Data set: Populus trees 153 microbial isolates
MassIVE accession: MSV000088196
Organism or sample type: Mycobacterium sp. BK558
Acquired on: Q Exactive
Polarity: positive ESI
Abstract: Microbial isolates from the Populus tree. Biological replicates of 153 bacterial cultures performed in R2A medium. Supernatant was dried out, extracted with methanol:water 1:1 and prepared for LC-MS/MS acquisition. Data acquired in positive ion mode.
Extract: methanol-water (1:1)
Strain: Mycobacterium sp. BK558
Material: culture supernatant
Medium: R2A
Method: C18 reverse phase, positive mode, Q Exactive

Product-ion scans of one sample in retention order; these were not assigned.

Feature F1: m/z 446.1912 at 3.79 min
385.1956:18 384.1922:100 274.1635:3 273.1601:27 210.1280:23

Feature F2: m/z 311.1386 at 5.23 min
311.1392:22 294.1321:11 293.1287:100 250.0739:3

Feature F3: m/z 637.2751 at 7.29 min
312.2618:13 311.2584:100 291.0031:4 229.0473:3 173.0212:4 155.0105:12

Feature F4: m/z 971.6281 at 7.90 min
971.6286:100 953.6165:3 909.6249:2 498.3129:3 497.3093:27 423.2714:1 108.0700:1 107.9586:5 107.9544:2

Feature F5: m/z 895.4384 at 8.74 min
895.4403:100 877.4290:5 761.4020:9 704.3832:4 684.3261:6 683.3233:34 666.3151:4 665.3130:20 638.3220:16 637.3185:86 619.3097:4 613.1851:8 595.1724:5 583.1843:4 539.1594:6 495.1317:4 401.0676:8 383.0567:13 371.0562:4 355.0618:5 332.2960:4 313.0148:4

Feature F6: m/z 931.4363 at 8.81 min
931.4371:100 923.5516:1 913.4254:1 838.9058:1 720.3253:2 719.3210:10 702.3199:1 673.3158:1 661.1818:1 649.1818:2 627.3157:1 619.1825:1 609.2943:1 580.1221:1 575.1571:1 471.0959:1 441.0776:1 328.3788:1 237.1217:1 219.1109:1 214.9903:1 151.0840:1

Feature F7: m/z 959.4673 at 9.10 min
959.4684:100 941.4562:3 866.6703:1 769.9465:1 748.3557:2 747.3517:12 715.3416:1 701.3459:1 667.1960:1 661.1846:1 656.8027:1 649.1827:2 631.1727:1 621.1618:1 580.1244:1 575.1561:1 547.1617:1 376.2720:1 249.8022:1 237.1213:1 235.1056:1 219.1112:1
